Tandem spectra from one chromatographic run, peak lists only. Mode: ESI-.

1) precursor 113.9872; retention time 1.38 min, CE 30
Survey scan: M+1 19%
<peaks>
* 52.961, int 73
* 68.994, int 999
* 69.997, int 824
* 71.999, int 69
</peaks>

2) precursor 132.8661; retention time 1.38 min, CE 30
<peaks>
* 51.453, int 15
* 51.459, int 14
* 52.363, int 12
* 53.529, int 12
* 88.087, int 14
* 132.866, int 999
</peaks>

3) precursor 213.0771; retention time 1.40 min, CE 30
<peaks>
* 63.961, int 53
* 64.969, int 125
* 79.955, int 20
* 80.964, int 13
* 83.926, int 12
* 93.052, int 14
* 141.000, int 14
* 142.003, int 13
* 147.099, int 36
* 149.114, int 99
* 177.902, int 26
* 197.991, int 13
* 210.211, int 11
* 213.077, int 999
</peaks>

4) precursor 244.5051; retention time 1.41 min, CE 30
<peaks>
* 79.956, int 999
* 80.964, int 58
* 137.022, int 72
* 163.039, int 78
* 164.047, int 70
* 204.025, int 429
* 227.153, int 78
</peaks>

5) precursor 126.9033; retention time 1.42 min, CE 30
<peaks>
* 65.038, int 8
* 73.000, int 6
* 83.048, int 23
* 103.986, int 6
* 126.903, int 999
</peaks>

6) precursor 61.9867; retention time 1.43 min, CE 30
<peaks>
* 61.987, int 999
</peaks>

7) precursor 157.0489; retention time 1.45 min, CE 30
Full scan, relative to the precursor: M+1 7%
<peaks>
* 113.059, int 999
* 157.049, int 119
</peaks>

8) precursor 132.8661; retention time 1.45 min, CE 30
<peaks>
* 60.047, int 13
* 63.055, int 15
* 88.087, int 15
* 132.866, int 999
</peaks>

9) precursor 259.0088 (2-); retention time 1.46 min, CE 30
<peaks>
* 79.956, int 999
* 123.007, int 188
* 124.015, int 53
* 137.023, int 75
* 151.039, int 43
* 211.518, int 195
* 216.979, int 203
* 219.030, int 575
* 219.532, int 65
* 230.995, int 98
* 259.009, int 561
* 299.023, int 44
* 358.104, int 62
* 438.059, int 83
</peaks>

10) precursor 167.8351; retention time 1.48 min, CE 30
<peaks>
* 132.866, int 999
* 167.835, int 206
</peaks>

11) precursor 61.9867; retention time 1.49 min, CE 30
<peaks>
* 61.987, int 999
</peaks>

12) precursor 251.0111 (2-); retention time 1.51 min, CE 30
<peaks>
* 79.956, int 999
* 80.963, int 43
* 203.521, int 227
* 211.033, int 735
* 211.534, int 91
* 251.011, int 705
* 342.109, int 118
* 421.057, int 66
* 422.066, int 152
</peaks>

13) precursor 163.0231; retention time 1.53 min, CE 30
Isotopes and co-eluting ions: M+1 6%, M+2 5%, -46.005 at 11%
<peaks>
* 99.007, int 675
* 118.922, int 506
* 119.049, int 999
* 143.014, int 610
* 147.074, int 460
</peaks>

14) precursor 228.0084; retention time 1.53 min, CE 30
<peaks>
* 57.033, int 56
* 79.956, int 999
* 131.048, int 58
* 148.051, int 58
* 188.030, int 971
* 189.055, int 82
* 201.817, int 105
* 210.948, int 53
* 228.009, int 751
</peaks>

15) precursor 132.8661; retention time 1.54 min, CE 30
<peaks>
* 59.405, int 15
* 61.595, int 11
* 70.914, int 11
* 104.378, int 12
* 132.866, int 999
</peaks>

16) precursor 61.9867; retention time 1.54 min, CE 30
<peaks>
* 61.987, int 999
</peaks>

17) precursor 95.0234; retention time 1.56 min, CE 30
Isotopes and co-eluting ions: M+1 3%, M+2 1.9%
<peaks>
* 67.029, int 556
* 76.968, int 71
* 95.023, int 999
</peaks>

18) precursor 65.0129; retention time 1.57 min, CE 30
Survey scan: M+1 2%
<peaks>
* 64.005, int 22
* 65.013, int 999
</peaks>

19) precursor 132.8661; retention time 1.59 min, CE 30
<peaks>
* 56.318, int 20
* 57.127, int 19
* 59.957, int 20
* 62.745, int 21
* 132.866, int 999
</peaks>

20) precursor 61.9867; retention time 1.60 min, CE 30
<peaks>
* 61.987, int 999
</peaks>

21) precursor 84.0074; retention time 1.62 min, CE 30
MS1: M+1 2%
<peaks>
* 51.176, int 999
* 69.580, int 919
* 78.319, int 983
</peaks>

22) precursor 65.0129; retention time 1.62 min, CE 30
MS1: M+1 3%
<peaks>
* 64.005, int 25
* 65.013, int 999
</peaks>

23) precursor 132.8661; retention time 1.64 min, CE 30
<peaks>
* 94.294, int 23
* 102.287, int 25
* 132.866, int 999
</peaks>

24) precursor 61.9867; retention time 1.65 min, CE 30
<peaks>
* 61.987, int 999
</peaks>

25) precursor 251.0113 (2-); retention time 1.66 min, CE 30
<peaks>
* 79.956, int 999
* 197.839, int 96
* 197.861, int 78
* 203.521, int 289
* 207.064, int 51
* 211.033, int 613
* 211.535, int 121
* 251.011, int 646
* 304.208, int 52
* 342.109, int 152
* 422.067, int 115
</peaks>

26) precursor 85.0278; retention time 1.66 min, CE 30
<peaks>
* 54.976, int 147
* 68.955, int 816
* 85.028, int 999
</peaks>

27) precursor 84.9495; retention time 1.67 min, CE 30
<peaks>
* 54.931, int 10
* 65.024, int 11
* 68.955, int 79
* 74.985, int 10
* 84.950, int 999
</peaks>

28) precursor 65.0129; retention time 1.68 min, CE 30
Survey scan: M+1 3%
<peaks>
* 61.919, int 13
* 65.013, int 999
</peaks>

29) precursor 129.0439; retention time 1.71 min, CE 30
<peaks>
* 85.028, int 999
</peaks>

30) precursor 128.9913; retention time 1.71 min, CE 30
<peaks>
* 85.028, int 999
</peaks>

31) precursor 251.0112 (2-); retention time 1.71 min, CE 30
<peaks>
* 79.956, int 999
* 80.963, int 49
* 203.521, int 213
* 211.033, int 709
* 211.534, int 81
* 251.011, int 651
* 342.109, int 112
* 421.059, int 74
* 422.066, int 146
</peaks>

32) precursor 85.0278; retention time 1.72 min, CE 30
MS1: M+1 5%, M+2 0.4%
<peaks>
* 72.960, int 31
* 85.028, int 999
</peaks>

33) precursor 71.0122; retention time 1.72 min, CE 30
<peaks>
* 63.090, int 54
* 71.012, int 999
</peaks>

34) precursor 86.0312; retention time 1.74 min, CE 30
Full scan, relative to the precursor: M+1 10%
<peaks>
* 54.901, int 405
* 86.031, int 999
</peaks>

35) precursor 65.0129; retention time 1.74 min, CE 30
<peaks>
* 55.013, int 10
* 65.013, int 999
</peaks>

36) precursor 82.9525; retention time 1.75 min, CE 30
<peaks>
* 66.957, int 78
* 82.952, int 999
</peaks>

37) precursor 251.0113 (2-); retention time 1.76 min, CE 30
<peaks>
* 79.956, int 999
* 200.282, int 61
* 203.521, int 202
* 211.033, int 696
* 211.535, int 145
* 217.136, int 46
* 251.011, int 667
* 342.111, int 81
* 350.065, int 41
* 422.063, int 65
</peaks>

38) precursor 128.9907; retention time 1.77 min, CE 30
<peaks>
* 85.028, int 999
</peaks>

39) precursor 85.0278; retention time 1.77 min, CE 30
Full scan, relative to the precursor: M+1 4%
<peaks>
* 53.505, int 29
* 85.028, int 999
</peaks>

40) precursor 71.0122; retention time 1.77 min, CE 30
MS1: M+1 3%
<peaks>
* 59.146, int 25
* 61.362, int 22
* 61.834, int 22
* 66.430, int 22
* 68.054, int 22
* 71.012, int 999
</peaks>

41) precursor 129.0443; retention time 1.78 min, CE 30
<peaks>
* 85.028, int 999
</peaks>

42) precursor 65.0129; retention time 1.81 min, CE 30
<peaks>
* 59.541, int 11
* 65.013, int 999
</peaks>

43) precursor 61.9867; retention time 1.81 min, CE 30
<peaks>
* 61.987, int 999
</peaks>

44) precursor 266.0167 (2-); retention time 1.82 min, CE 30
<peaks>
* 66.060, int 81
* 68.704, int 93
* 79.956, int 999
* 109.217, int 77
* 123.007, int 192
* 150.675, int 93
* 161.147, int 79
* 166.201, int 80
* 218.526, int 437
* 226.038, int 420
* 230.995, int 484
* 250.359, int 95
* 266.017, int 888
</peaks>

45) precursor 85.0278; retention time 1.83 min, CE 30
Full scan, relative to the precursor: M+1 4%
<peaks>
* 84.949, int 98
* 85.003, int 365
* 85.028, int 999
</peaks>

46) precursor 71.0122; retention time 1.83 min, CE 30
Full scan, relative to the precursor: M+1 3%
<peaks>
* 56.822, int 29
* 57.556, int 28
* 71.012, int 999
</peaks>

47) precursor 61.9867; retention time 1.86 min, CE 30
<peaks>
* 61.987, int 999
</peaks>

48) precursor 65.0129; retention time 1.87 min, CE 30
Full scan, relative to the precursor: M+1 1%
<peaks>
* 64.005, int 17
* 65.013, int 999
</peaks>

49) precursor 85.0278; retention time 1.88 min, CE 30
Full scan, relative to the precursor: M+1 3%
<peaks>
* 55.769, int 209
* 67.843, int 209
* 74.491, int 214
* 77.057, int 206
* 85.028, int 999
</peaks>

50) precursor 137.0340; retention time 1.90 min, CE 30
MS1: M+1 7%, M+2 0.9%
<peaks>
* 93.044, int 999
* 137.034, int 157
</peaks>

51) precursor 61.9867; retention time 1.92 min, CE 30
<peaks>
* 61.987, int 999
</peaks>

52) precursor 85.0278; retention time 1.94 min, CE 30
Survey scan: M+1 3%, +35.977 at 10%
<peaks>
* 53.681, int 432
* 54.177, int 576
* 58.362, int 435
* 68.494, int 474
* 85.028, int 999
</peaks>

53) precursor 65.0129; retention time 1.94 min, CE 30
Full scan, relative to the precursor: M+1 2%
<peaks>
* 52.926, int 11
* 65.013, int 999
</peaks>

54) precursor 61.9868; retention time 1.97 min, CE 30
<peaks>
* 61.987, int 999
</peaks>

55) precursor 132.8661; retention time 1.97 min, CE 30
<peaks>
* 59.478, int 17
* 61.277, int 23
* 67.249, int 20
* 82.868, int 22
* 132.866, int 999
</peaks>

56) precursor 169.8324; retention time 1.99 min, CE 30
<peaks>
* 132.866, int 318
* 134.864, int 999
* 169.832, int 269
</peaks>

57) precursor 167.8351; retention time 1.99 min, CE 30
<peaks>
* 132.866, int 999
* 167.835, int 208
</peaks>

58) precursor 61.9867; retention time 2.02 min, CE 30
<peaks>
* 61.987, int 999
</peaks>

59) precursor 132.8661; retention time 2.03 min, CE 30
<peaks>
* 85.288, int 25
* 114.505, int 26
* 119.081, int 25
* 132.866, int 999
</peaks>

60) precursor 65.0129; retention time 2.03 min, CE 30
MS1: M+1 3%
<peaks>
* 61.726, int 10
* 65.013, int 999
</peaks>

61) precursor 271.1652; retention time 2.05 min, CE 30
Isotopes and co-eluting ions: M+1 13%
<peaks>
* 55.740, int 252
* 84.330, int 295
* 84.340, int 304
* 100.153, int 263
* 110.530, int 271
* 111.522, int 261
* 128.126, int 244
* 191.033, int 543
* 195.435, int 237
* 199.836, int 999
* 252.599, int 303
* 252.654, int 280
</peaks>

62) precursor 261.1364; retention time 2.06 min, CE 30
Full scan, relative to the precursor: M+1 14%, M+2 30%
<peaks>
* 60.517, int 999
* 116.081, int 920
* 120.503, int 799
* 169.846, int 940
</peaks>

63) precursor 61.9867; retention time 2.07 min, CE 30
<peaks>
* 61.987, int 999
</peaks>

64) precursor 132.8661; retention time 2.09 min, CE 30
<peaks>
* 56.107, int 20
* 79.782, int 19
* 106.216, int 23
* 132.866, int 999
</peaks>

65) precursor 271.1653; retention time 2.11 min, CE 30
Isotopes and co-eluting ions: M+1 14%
<peaks>
* 63.930, int 700
* 70.910, int 651
* 123.024, int 795
* 179.040, int 693
* 191.034, int 999
* 195.178, int 700
* 251.727, int 968
</peaks>

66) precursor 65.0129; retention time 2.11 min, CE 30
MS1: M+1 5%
<peaks>
* 64.005, int 24
* 65.013, int 999
</peaks>

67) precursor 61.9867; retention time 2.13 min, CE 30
<peaks>
* 61.987, int 999
</peaks>

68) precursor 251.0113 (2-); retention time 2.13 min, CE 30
<peaks>
* 79.956, int 999
* 95.182, int 40
* 203.521, int 173
* 211.032, int 584
* 211.533, int 59
* 251.011, int 540
* 342.110, int 74
* 422.064, int 86
</peaks>

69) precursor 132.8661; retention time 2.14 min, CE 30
<peaks>
* 63.200, int 18
* 98.353, int 20
* 113.723, int 19
* 132.866, int 999
</peaks>

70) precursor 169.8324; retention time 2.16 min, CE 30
<peaks>
* 132.866, int 353
* 134.864, int 999
* 169.833, int 283
</peaks>

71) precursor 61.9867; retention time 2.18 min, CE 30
<peaks>
* 61.987, int 999
</peaks>

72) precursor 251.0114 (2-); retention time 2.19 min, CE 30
<peaks>
* 79.956, int 999
* 203.521, int 215
* 211.033, int 652
* 211.535, int 126
* 251.011, int 707
* 342.109, int 104
* 421.058, int 44
* 422.070, int 165
</peaks>

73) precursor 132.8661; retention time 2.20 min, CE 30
<peaks>
* 56.875, int 16
* 85.058, int 16
* 85.240, int 17
* 132.866, int 999
</peaks>

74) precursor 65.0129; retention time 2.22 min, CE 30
<peaks>
* 64.005, int 20
* 64.472, int 10
* 64.944, int 11
* 65.013, int 999
</peaks>

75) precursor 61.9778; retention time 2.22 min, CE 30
<peaks>
* 61.987, int 999
</peaks>

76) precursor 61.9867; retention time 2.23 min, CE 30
<peaks>
* 61.987, int 999
</peaks>

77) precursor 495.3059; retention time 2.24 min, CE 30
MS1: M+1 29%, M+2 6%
<peaks>
* 61.987, int 999
</peaks>

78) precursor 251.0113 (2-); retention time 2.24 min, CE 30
<peaks>
* 61.987, int 585
* 79.956, int 999
* 188.902, int 124
* 200.276, int 52
* 203.521, int 220
* 211.033, int 838
* 211.534, int 50
* 251.011, int 589
* 342.110, int 57
* 421.056, int 90
* 422.065, int 142
</peaks>

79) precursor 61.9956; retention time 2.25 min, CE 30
<peaks>
* 61.987, int 999
</peaks>

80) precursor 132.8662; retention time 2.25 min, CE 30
<peaks>
* 50.751, int 17
* 54.236, int 17
* 80.318, int 25
* 84.214, int 20
* 91.645, int 19
* 100.663, int 18
* 132.866, int 999
</peaks>

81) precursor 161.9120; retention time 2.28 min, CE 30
<peaks>
* 61.987, int 242
* 115.919, int 999
* 161.912, int 257
</peaks>

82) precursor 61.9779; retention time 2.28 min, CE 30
<peaks>
* 61.987, int 999
</peaks>

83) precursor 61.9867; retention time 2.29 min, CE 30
<peaks>
* 61.987, int 999
</peaks>

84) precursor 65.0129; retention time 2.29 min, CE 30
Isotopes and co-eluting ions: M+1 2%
<peaks>
* 64.005, int 20
* 64.944, int 10
* 65.013, int 999
</peaks>

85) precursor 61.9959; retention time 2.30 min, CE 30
<peaks>
* 61.987, int 999
</peaks>

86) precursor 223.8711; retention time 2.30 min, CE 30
<peaks>
* 61.987, int 626
* 161.883, int 999
</peaks>

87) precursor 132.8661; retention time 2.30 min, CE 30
<peaks>
* 68.565, int 17
* 69.643, int 17
* 86.224, int 18
* 110.402, int 17
* 112.293, int 16
* 115.554, int 15
* 121.559, int 15
* 132.866, int 999
</peaks>

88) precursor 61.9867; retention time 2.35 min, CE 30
<peaks>
* 61.987, int 999
</peaks>

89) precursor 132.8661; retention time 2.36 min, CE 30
<peaks>
* 71.075, int 18
* 88.024, int 14
* 107.856, int 14
* 132.866, int 999
</peaks>

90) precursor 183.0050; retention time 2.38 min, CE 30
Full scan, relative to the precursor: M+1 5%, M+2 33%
<peaks>
* 68.994, int 638
* 112.984, int 925
* 139.075, int 999
* 147.028, int 810
</peaks>

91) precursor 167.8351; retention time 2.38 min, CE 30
<peaks>
* 132.866, int 999
* 167.835, int 244
</peaks>

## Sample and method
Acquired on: Thermo Q Exactive Plus Orbitrap
Study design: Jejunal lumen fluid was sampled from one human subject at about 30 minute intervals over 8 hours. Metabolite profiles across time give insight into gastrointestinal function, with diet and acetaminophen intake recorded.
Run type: pooled QC
Method: HILIC, negative mode
Sample: material: Jejunum
Study: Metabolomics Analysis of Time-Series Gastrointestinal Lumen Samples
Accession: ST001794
